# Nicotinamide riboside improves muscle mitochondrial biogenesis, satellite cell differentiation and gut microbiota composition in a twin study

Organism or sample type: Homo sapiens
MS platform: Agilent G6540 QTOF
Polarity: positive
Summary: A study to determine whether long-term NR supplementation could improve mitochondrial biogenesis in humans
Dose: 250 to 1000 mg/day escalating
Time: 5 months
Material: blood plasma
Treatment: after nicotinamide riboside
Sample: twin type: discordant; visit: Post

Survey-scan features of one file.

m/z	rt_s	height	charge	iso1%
714.371	27	2.4e4	1	38
369.352	27	2.0e4	-	-
742.402	27	2.0e4	1	38
198.186	27	1.8e4	-	-
551.426	27	1.6e4	-	-
209.155	27	1.2e4	-	-
269.226	27	9.1e3	-	-
254.212	27	8.5e3	-	-
191.144	27	8.0e3	-	-
728.387	27	7.5e3	-	-
639.190	27	7.1e3	1	39
399.251	27	6.7e3	-	-
256.228	27	6.6e3	-	-
368.316	27	6.2e3	-	-
401.341	27	5.9e3	-	-
694.331	27	5.9e3	-	-
173.133	27	5.1e3	-	-
242.176	27	5.0e3	-	-
214.180	27	4.7e3	-	-
530.312	27	4.3e3	-	-
366.373	27	3.5e3	-	-
211.170	27	3.0e3	-	-
896.299	27	3.0e3	-	-
193.159	27	2.9e3	-	-
754.402	27	2.9e3	-	-
756.415	27	2.9e3	-	-
590.366	27	2.6e3	-	-
568.298	27	2.5e6	1	27
585.272	27	1.8e6	1	35
584.264	27	1.5e5	-	-
640.319	27	1.4e5	1	28
299.140	27	1.1e5	1	18
816.424	27	7.6e4	1	38
392.192	27	6.5e4	1	17
622.309	27	4.7e4	1	28
577.483	27	2.6e4	1	35
281.248	27	2.3e4	-	-
581.240	27	1.8e4	1	46
575.467	27	1.5e4	1	40
299.258	27	1.5e4	-	-
177.055	27	1.5e4	-	-
583.255	27	1.5e4	-	-
595.495	27	1.4e4	-	-
595.308	27	1.3e4	-	-
436.219	27	1.3e4	-	-
223.097	27	1.3e4	-	-
336.326	27	1.2e4	1	29
579.498	27	1.2e4	1	33
589.226	27	1.1e4	-	-
464.214	27	1.0e4	-	-
279.233	27	8.7e3	1	24
380.337	27	8.3e3	1	26
352.321	27	8.0e3	-	-
593.478	27	7.6e3	-	-
1223.454	27	7.2e3	-	-
386.218	27	7.0e3	-	-
712.340	27	5.4e3	-	-
450.234	27	5.4e3	-	-
283.109	27	5.1e3	-	-
551.271	27	5.1e3	1	35
149.023	27	5.0e3	-	-
99.044	27	4.5e3	-	-
619.494	27	4.3e3	-	-
597.507	27	4.0e3	-	-
475.298	27	4.0e3	-	-
312.158	27	3.7e3	-	-
623.227	27	3.6e3	-	-
557.454	27	3.4e3	1	28
607.254	27	3.4e3	-	-
347.173	27	3.2e3	-	-
870.436	27	3.0e3	-	-
718.405	27	2.8e3	-	-
617.477	27	2.7e3	-	-
519.406	27	2.5e3	1	53
342.192	27	2.5e3	-	-
285.079	28	1.4e5	1	18
320.171	28	8.0e4	1	17
286.143	28	9.9e3	-	-
424.364	28	9.6e3	1	31
295.227	28	9.0e3	-	-
468.390	28	8.8e3	1	44
521.420	28	7.5e3	1	34
556.296	28	7.2e3	-	-
297.243	28	5.5e3	1	24
326.305	28	5.4e3	-	-
300.289	28	5.1e3	-	-
313.237	28	3.9e3	-	-
417.228	28	3.6e3	-	-
458.347	28	3.5e3	-	-
641.546	28	3.4e3	-	-
452.249	28	3.4e3	-	-
523.435	28	3.3e3	-	-
540.301	28	3.2e3	-	-
502.374	28	3.1e3	-	-
303.144	28	2.8e3	-	-
363.311	28	2.5e3	-	-
415.212	29	2.5e4	-	-
432.238	29	1.5e4	-	-
315.134	29	1.3e4	-	-
183.078	29	1.1e4	-	-
324.202	29	8.5e3	1	22
512.415	29	7.9e3	1	28
351.264	29	7.2e3	-	-
315.195	29	5.7e3	-	-
698.360	29	5.6e3	1	37
556.442	29	5.0e3	-	-
672.380	29	4.7e3	-	-
628.352	29	4.5e3	-	-
331.130	29	3.0e3	-	-
600.467	29	2.7e3	1	47
387.193	29	6.9e4	1	22
207.159	29	3.6e4	-	-
200.164	29	1.4e4	-	-
431.316	29	1.3e4	1	36
431.231	29	1.1e4	-	-
301.074	29	9.5e3	-	-
109.101	29	8.5e3	-	-
224.185	29	6.7e3	-	-
127.112	29	5.0e3	-	-
73.064	29	3.7e3	-	-
512.270	29	3.3e3	-	-
752.373	29	2.5e3	-	-
271.064	30	3.5e5	1	15
182.057	30	1.8e4	-	-
165.031	30	1.2e4	-	-
338.181	30	1.1e4	1	15
589.303	30	3.8e3	-	-
406.207	30	3.7e3	-	-
514.286	30	9.5e4	1	22
655.317	30	1.6e4	1	35
287.148	30	1.0e4	-	-
762.412	30	7.0e3	-	-
591.316	30	4.3e3	1	56
322.185	30	3.8e3	-	-
470.259	30	3.7e3	-	-
536.269	30	2.5e3	-	-
266.160	31	3.6e4	1	15
249.133	31	3.5e4	1	12
547.220	31	7.1e3	-	-
251.185	31	3.2e3	-	-
301.118	32	5.4e3	-	-
285.124	32	3.8e3	-	-
183.149	32	3.5e3	-	-
111.117	32	3.1e3	-	-
452.213	32	3.1e3	-	-
153.127	32	2.7e3	-	-
666.336	32	2.5e3	-	-
396.223	32	5.7e3	-	-
195.088	33	9.4e4	1	9
363.217	33	1.1e4	-	-
289.118	33	6.0e3	-	-
211.144	33	5.9e3	-	-
205.098	33	2.5e3	-	-
198.053	34	5.4e4	-	-
181.026	34	3.4e4	-	-
197.128	34	9.8e3	-	-
225.064	34	9.7e3	-	-
370.207	34	7.4e3	-	-
169.134	34	3.4e3	-	-
595.348	34	2.5e4	1	35
593.333	34	1.8e4	1	42
202.086	34	8.1e3	-	-
442.160	35	5.6e3	-	-
294.110	35	4.6e3	-	-
642.153	35	4.5e3	1	51
271.205	35	3.6e3	-	-
644.160	35	3.1e3	-	-
114.091	35	2.0e6	1	6
227.176	35	2.1e5	-	-
69.070	35	4.6e3	-	-
96.080	35	4.1e3	-	-
79.054	35	3.4e3	-	-
583.255	36	3.1e4	-	-
155.118	36	5.8e3	-	-
776.539	36	4.5e3	1	58
210.222	36	4.4e3	-	-
349.140	36	3.4e3	-	-
333.145	37	2.2e4	1	21
158.118	37	3.1e3	-	-
284.171	37	1.1e4	-	-
267.144	37	8.7e3	-	-
132.102	37	4.8e3	-	-
177.103	38	1.3e6	1	10
460.275	38	1.8e4	-	-
839.549	38	4.6e3	-	-
665.246	38	3.4e4	1	34
144.102	38	1.9e4	-	-
586.273	38	1.4e4	-	-
166.159	38	1.0e4	-	-
144.175	38	5.8e3	-	-
141.103	38	3.6e3	-	-
126.091	38	2.6e3	-	-
874.669	39	8.9e3	1	54
876.683	39	8.7e3	1	46
538.483	39	6.5e3	-	-
872.653	39	6.2e3	1	58
878.698	39	5.6e3	-	-
512.466	39	5.2e3	-	-
169.097	39	5.0e3	-	-
184.206	39	3.4e3	-	-
